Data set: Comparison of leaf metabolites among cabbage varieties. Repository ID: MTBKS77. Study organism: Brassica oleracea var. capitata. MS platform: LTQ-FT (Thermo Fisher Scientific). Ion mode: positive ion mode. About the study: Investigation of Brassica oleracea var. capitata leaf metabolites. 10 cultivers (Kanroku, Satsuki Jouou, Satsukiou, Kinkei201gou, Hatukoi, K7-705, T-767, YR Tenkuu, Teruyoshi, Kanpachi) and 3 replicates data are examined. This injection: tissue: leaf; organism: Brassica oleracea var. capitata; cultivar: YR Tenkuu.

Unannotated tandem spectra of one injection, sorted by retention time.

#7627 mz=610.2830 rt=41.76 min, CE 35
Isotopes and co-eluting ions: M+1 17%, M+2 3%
397.2892,100
448.2763,96
449.2410,29
398.2910,27
577.2615,23
195.0813,16
368.2273,13
436.2330,13
578.2772,12
365.3077,11
236.2342,8
366.3387,5
592.3068,4

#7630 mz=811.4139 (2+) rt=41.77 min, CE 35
736.6627,100
680.5064,44
679.8790,23
737.4756,22
788.1911,16
1165.5636,15
1164.4310,13
666.2446,10
793.6597,9
1065.5150,8
723.1415,7
1066.6060,7
1222.5872,6
1221.6564,5
788.9254,5
722.3699,5
1166.5244,4
727.8432,4

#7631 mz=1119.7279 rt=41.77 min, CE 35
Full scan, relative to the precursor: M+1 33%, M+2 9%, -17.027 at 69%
910.6674,100
739.7034,90
1091.5986,86
956.9152,83
962.7551,44
877.3402,43
893.6062,40
636.6289,39
981.9446,30
799.6389,29
524.7220,21
1076.7145,20
768.2497,19
1061.3079,14
1075.6763,12
1090.6185,12
650.5298,11
1092.8486,10

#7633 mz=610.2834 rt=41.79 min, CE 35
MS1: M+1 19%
448.2076,100
397.2854,97
449.2106,28
398.2547,23
577.2834,23
195.0657,14
365.2748,12
436.1698,12
578.3271,10
368.2424,10
236.1402,8
366.3055,5

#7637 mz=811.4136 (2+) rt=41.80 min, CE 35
736.7308,100
680.1932,54
737.5436,30
1165.5945,17
788.5312,15
666.1924,14
681.0064,13
1164.5278,12
722.7630,10
1222.5695,7
794.1315,6
1166.6045,6
1065.5259,6
1066.5587,6
802.1144,5
787.8255,5
727.6865,5
723.4100,4
1221.6030,4
793.3167,4

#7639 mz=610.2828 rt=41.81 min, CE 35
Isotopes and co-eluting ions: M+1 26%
397.2173,100
448.2204,91
398.2620,28
449.2921,25
577.2798,22
195.2022,15
436.0770,14
365.2394,11
368.2128,11
578.2648,9
236.2004,6
366.2945,6

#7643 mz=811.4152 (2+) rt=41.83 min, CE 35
736.6339,100
680.4758,37
737.4562,22
679.8617,22
788.2410,16
1164.5415,15
666.1767,14
722.6891,14
1165.5979,13
793.3445,8
789.0969,7
1222.5405,7
1065.4437,6
1066.5187,6
994.3334,6
1166.4948,6
728.1449,5
1221.5048,5
794.1332,4

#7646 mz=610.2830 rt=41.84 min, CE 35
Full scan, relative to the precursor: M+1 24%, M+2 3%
397.2684,100
448.2312,93
398.2949,24
449.2299,23
577.2757,21
436.1007,14
195.0809,14
365.2764,13
368.2021,11
578.3504,7
236.2155,6
366.3688,5

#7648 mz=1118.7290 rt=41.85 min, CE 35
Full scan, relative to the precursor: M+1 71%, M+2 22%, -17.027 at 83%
750.4833,100
681.9888,69
667.4332,69
501.7419,69
1006.3381,52
994.9395,40
1008.4061,40
1101.1504,38
946.7428,37
849.6722,34
588.4402,34
587.3953,29
681.0767,26
781.3534,18
666.3104,17
561.4894,14

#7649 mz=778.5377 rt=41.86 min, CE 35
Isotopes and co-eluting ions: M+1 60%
500.3464,100
666.4327,78
637.3040,37
742.3243,21
518.1718,21
593.7850,20
615.4992,17
760.2333,15
354.9607,13
559.4824,12
269.2431,12
768.3723,12
428.7898,12
606.2747,11
340.9612,11
642.0684,10
607.6791,10
372.9810,10
662.3923,10
280.9962,9
595.5883,9
268.1712,8
630.8882,8
704.8011,8
744.7569,7
616.4956,7
659.1172,6
418.6925,5

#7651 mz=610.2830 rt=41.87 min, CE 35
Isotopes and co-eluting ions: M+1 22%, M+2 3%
397.2465,100
448.1666,96
398.2748,40
449.2269,37
577.2938,23
436.1695,17
195.1748,15
578.3425,12
365.1992,12
368.2522,8
236.2494,7
366.3293,5
592.2770,4
437.1661,4

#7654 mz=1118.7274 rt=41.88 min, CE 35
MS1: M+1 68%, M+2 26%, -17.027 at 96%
1091.6780,100
755.9596,86
682.4749,49
524.5392,40
665.1039,38
983.2335,36
797.2480,34
1020.3760,11
906.6187,10

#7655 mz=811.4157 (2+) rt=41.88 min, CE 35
736.6041,100
680.4802,33
737.6224,25
679.7238,18
788.6150,16
1164.5267,15
722.6483,14
1165.5718,13
666.5010,10
787.8636,9
1065.5164,8
665.7807,7
1222.6064,6
793.1910,6
802.0765,5
1221.4675,5
728.0500,5
1066.4753,5
1166.6011,5

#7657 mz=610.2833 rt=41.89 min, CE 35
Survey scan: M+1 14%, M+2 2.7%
448.2291,100
397.2953,98
398.2958,27
449.2559,25
577.3057,24
195.0364,14
436.1317,14
368.2429,11
365.2227,10
578.2960,9
236.1568,6
366.2695,4

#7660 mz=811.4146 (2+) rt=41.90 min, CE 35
737.0418,100
680.0895,79
736.3828,67
788.2162,28
722.6288,19
1164.5850,19
666.1264,18
1165.6017,16
680.9890,13
793.7428,10
801.6942,9
1222.5586,9
1221.5370,9
1065.4639,8
789.0290,7
727.6983,7
1066.5140,7
994.4006,6
995.5520,5
1166.5647,5
728.4568,4

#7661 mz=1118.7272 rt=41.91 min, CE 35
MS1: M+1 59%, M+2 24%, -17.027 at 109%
1005.6892,100
1074.9801,98
682.6464,93
1008.4724,82
1006.4849,56
962.2565,55
608.4596,53
722.4817,42
671.4087,38

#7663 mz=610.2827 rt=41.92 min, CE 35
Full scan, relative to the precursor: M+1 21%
448.2255,100
397.3072,98
449.3083,33
398.2492,31
577.2934,23
436.1494,15
195.0871,15
368.1871,12
365.2552,12
578.3323,10
236.1319,8
437.2380,5
366.2692,5

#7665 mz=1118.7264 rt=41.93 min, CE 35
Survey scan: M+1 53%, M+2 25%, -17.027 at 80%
1091.7443,100
989.6711,81
918.5557,57
744.2253,54
802.3832,53
718.5742,44
833.5206,28
776.4802,21
682.3174,15
609.2115,13
314.6664,12

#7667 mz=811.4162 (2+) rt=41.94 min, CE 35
736.7114,100
680.1922,52
737.4855,33
722.9024,18
788.2714,17
681.0032,16
1165.6361,15
666.5499,13
1164.5803,12
1222.5978,9
1066.4894,7
1065.4999,7
789.0046,6
1221.4852,6
665.7651,6
793.2081,5
793.8325,5
801.6572,5
1166.6699,4

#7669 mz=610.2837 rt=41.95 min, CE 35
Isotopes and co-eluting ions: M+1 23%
448.2211,100
397.2562,97
398.2858,28
449.2612,28
577.2950,19
195.1176,14
365.2238,13
436.2120,12
578.2837,11
368.2177,11
236.1967,7
366.2659,6

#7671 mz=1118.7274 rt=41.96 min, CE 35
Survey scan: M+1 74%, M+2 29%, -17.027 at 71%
778.2259,100
536.1525,77
948.9906,73
867.2449,66
682.0811,53
1074.9381,50
339.3530,47
723.5858,36
1008.1415,36
1060.8815,33
736.3242,24
1017.6765,14

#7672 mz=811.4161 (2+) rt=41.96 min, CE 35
737.0125,100
680.0881,78
736.3810,67
788.0695,23
1164.4955,22
1165.5208,17
722.6186,16
680.9885,14
666.1047,14
1221.6401,11
1222.6165,10
789.0705,10
793.6274,10
1065.5162,10
727.7468,9
801.7864,7
1066.5112,7
994.4423,6
737.9634,5
1166.5383,5
666.8480,5
723.5565,5

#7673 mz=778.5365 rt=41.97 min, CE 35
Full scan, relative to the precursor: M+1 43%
500.3586,100
487.3920,59
518.2731,56
536.4933,43
759.9348,38
615.6497,26
612.2294,18
666.3259,16
520.5975,16
376.7708,14
736.1832,14
344.2665,12
456.4020,11
599.5450,11
761.5699,9
484.0962,9
661.2021,9
423.4009,9
348.0824,8
750.7530,8
359.4430,8
429.9400,7
753.0712,6
647.3300,6
606.6368,6
727.6530,5
549.5081,5
441.1826,5

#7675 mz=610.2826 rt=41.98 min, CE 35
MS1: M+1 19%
397.2537,100
448.2404,96
398.2518,30
449.2239,29
577.2572,22
436.1716,14
195.0949,14
368.1971,13
578.2339,12
365.2629,12
236.1366,6

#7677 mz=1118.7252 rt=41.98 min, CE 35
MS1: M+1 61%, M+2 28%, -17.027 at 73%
667.3932,100
892.3453,90
794.3156,70
1049.8483,68
871.6545,62
957.5804,42
833.6403,38
992.7865,33
986.3372,31
1083.1599,30
826.7018,28
737.8265,22
930.7108,18

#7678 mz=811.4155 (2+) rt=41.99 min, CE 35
736.9828,100
680.0993,63
736.3448,61
1164.5128,22
722.7305,22
788.5452,22
1165.5222,16
666.0724,16
787.8248,13
681.0518,10
794.0131,9
793.1139,9
1222.6873,8
1221.5499,8
801.7433,8
1065.5151,7
727.7566,7
737.9278,7
1066.4856,6
994.4314,5
1166.5459,5
666.8703,5
995.4745,4

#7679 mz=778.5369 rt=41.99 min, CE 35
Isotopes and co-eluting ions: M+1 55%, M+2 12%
665.5285,100
500.3306,95
518.1139,68
699.8215,55
558.6105,51
680.4749,46
666.7628,37
759.2048,30
403.9523,30
760.4744,22
371.7441,19
253.2101,17
359.2874,16
595.4094,14
664.2395,14
347.2684,14
693.9385,13
536.6309,13
734.6321,12
592.3782,11
615.6056,11
570.5798,10
613.3719,10
620.0611,10
520.5895,10
741.7069,10
631.1520,10
584.6161,10

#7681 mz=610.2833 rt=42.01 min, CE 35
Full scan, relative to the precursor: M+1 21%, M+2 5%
448.2259,100
397.2429,99
449.1848,28
398.2604,28
577.2626,22
195.0960,14
436.2323,13
368.2213,11
365.2126,11
578.3300,10
236.2536,7
366.2405,5
437.2002,4

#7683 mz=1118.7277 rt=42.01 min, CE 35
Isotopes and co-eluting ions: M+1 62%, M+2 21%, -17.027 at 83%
1074.7800,100
1091.7307,93
1100.9081,92
820.0969,75
700.1877,72
962.6631,60
1053.6974,42
895.5518,41
515.4979,41
499.3634,36
768.1765,30
910.2354,29

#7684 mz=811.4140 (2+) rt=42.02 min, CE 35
736.6505,100
680.6423,29
679.7896,25
788.2255,16
737.5143,16
666.1085,15
1164.5469,13
1165.5637,11
723.0203,9
793.6807,7
1065.4696,6
1221.5688,5
789.0555,5
1222.5774,5
722.3790,5
792.9575,5
1066.4962,4
